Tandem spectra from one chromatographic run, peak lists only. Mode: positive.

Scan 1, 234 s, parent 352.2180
122.1067 70
135.1187 50
136.1137 42
139.0832 67
197.1289 70
209.1650 49
231.0814 40
239.1766 41
279.0718 46
287.1980 116
287.2123 42
288.2031 41
305.2012 122
305.2139 521
306.2162 100
323.2222 999
323.2391 203
324.2234 297

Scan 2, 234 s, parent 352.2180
101.0177 46
119.0920 85
121.1068 60
131.0542 60
131.0895 60
133.0979 44
134.1035 63
135.0908 43
137.0985 47
154.1219 54
163.1437 43
165.0975 52
165.1080 90
165.8855 49
167.0763 125
178.0566 52
181.0269 62
194.0528 76
209.1354 119
220.1407 71
226.0856 43
259.1769 47
262.0991 46
263.1244 52
269.0815 87
269.1940 106
276.0770 44
278.0821 100
287.1990 213
287.2087 69
305.2111 393
305.2308 119
306.2133 89
318.2019 44
323.1978 63
323.2255 999

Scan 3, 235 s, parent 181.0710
141.0707 202
152.0635 51
152.0780 44
165.0692 999
165.0796 283
166.0757 340
166.0862 187
178.0779 66
179.0887 60

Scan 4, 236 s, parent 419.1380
105.0692 304
139.0410 467
143.1030 489
161.0692 423
163.0847 684
167.0744 413
173.1261 347
174.1439 326
192.0339 597
193.0452 434
203.1077 326
207.0574 413
209.0062 391
221.0831 652
247.0663 423
252.0853 369
269.1558 315
276.9896 999
280.0725 423
295.0802 335
298.0695 532
316.1035 825
329.1960 347
331.1781 358
333.9735 793
356.1306 337
361.1373 456
361.1523 456
373.1644 315
373.1752 326
375.1434 315
401.1615 402
402.1542 423
402.1908 565
402.2159 391
408.0116 380

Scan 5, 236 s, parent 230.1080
55.0569 118
70.0633 75
83.0857 369
83.0907 153
84.0422 123
84.0493 103
85.0275 691
85.0318 999
86.0312 75
95.0115 144
98.0646 80
99.0136 69
100.0318 83
100.1137 185
102.0550 198
105.0687 75
112.0368 241
120.0513 69
124.0915 103
130.0533 72
130.8969 63
131.0096 66
141.0743 109
143.0754 80
147.9799 83
157.0708 75
158.0677 75
172.0921 77
177.0515 80
184.1331 175
185.1399 187
186.1270 98
187.1142 75
197.0615 80
202.0771 121
214.1746 77

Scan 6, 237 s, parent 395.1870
102.0532 205
118.0637 141
125.0925 160
138.1028 288
145.0914 211
153.0590 237
170.0868 256
170.1438 205
177.0549 230
181.0589 218
182.9997 173
189.0382 218
204.0318 211
225.1234 179
228.0463 230
231.0694 179
237.1583 211
240.1726 154
247.0614 192
259.0642 230
262.0629 154
263.0645 167
267.1683 999
268.1075 256
308.2290 179
314.0399 711
314.0707 167
320.1210 147
325.0589 147
349.1589 192
350.1849 211
351.1725 179
377.1957 154
377.2071 226
377.2976 173
378.1630 282

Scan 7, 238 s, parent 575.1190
86.0923 219
142.1259 292
178.9613 314
185.1000 270
193.0933 219
195.1108 270
199.0429 241
203.0517 204
252.0611 190
255.1288 233
259.1064 197
282.1946 204
323.0907 408
332.1666 204
349.1023 605
365.1160 241
401.2672 175
422.2090 328
455.1348 452
456.1298 284
473.5577 212
476.3090 182
487.1517 999
487.1738 620
488.1771 292
528.2000 292
530.1987 204
531.1470 547
532.1437 299
532.9523 226
536.1143 328
540.3270 219
543.3133 438
557.1368 438
557.2854 357
558.2639 394

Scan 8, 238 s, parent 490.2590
85.0310 178
89.0613 653
103.0375 391
103.0466 999
114.0842 140
121.0259 140
133.0850 620
161.0575 151
189.0979 178
191.0933 154
197.1450 140
199.1019 178
203.0690 210
207.1208 146
209.1300 200
223.0617 275
246.0464 173
247.0598 777
268.0654 173
313.1731 291
325.1552 146
326.3481 205
328.3621 151
341.1208 178
349.1727 151
352.3474 194
359.1522 146
368.1460 205
370.1543 156
371.1111 232
400.0229 173
404.8991 162
436.2996 216
455.2156 162
459.0827 200
490.2598 437

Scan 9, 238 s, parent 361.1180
80.0508 160
95.0831 108
107.0840 164
114.1112 164
121.0691 212
123.0809 134
146.0278 200
146.0351 169
149.0476 104
154.0915 130
161.0563 117
164.0537 121
164.0621 95
169.0673 121
173.0656 95
179.1531 121
195.1447 95
211.1493 108
219.0238 108
229.1339 134
238.0865 104
246.9989 99
252.1323 134
256.1680 143
265.0890 104
265.1149 95
271.0635 99
279.1733 117
282.1829 117
283.0582 182
286.1532 99
287.0897 104
303.1451 999
304.1450 182
316.1707 108
321.1366 121

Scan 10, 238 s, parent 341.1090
103.0380 202
114.0940 125
129.0717 138
137.0559 241
137.0617 243
172.0513 122
174.0743 148
175.0712 188
181.9847 168
187.0793 999
189.0887 181
189.0996 151
191.0858 140
203.0919 185
205.1167 134
220.0830 154
239.0689 168
251.1156 138
255.0665 171
263.0680 182
263.1022 498
264.0843 122
265.0959 151
266.2103 131
270.0875 127
270.0986 212
279.0855 137
279.1024 293
281.0904 202
283.0931 225
291.1014 123
292.1225 288
296.1007 172
296.1114 131
312.1354 125
323.1208 281

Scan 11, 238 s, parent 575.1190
85.0266 374
112.1141 898
152.9858 419
197.0670 644
223.0707 794
228.1582 360
295.0989 374
302.1970 494
305.0833 479
320.1212 404
326.1140 374
333.0879 360
344.1369 584
349.0875 419
371.2101 419
375.0913 404
387.6976 389
395.1207 569
399.1009 719
399.2146 809
402.1840 360
413.2556 929
425.2261 360
443.1523 999
455.1391 434
466.1564 449
471.0431 494
475.1757 374
487.1468 539
487.1641 604
511.7376 404
515.1890 374
516.2520 374
531.1408 554
531.1624 404
537.2277 374

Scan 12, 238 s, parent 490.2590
87.0476 221
89.0617 564
103.0405 430
116.0727 264
121.0867 364
125.0707 350
131.0862 207
133.0856 999
150.0487 221
177.0959 200
179.0727 400
202.0611 257
223.0582 507
233.1207 185
246.0448 320
247.0553 578
247.0684 235
277.1534 314
279.1361 200
301.0661 342
315.0895 193
317.1423 278
327.0380 214
329.0853 193
338.0515 207
339.2032 185
359.1732 307
381.1672 243
395.1662 193
413.0799 193
418.0286 200
444.1750 221
447.2053 257
459.0903 264
459.2503 257
472.0915 414

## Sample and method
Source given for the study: cover crops
Preparation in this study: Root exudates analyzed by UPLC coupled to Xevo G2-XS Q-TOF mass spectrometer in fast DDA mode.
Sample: material: root exudate
Dataset: CoverCrop RootExudates LCMS/MS DDA
Tags: cover crops
MassIVE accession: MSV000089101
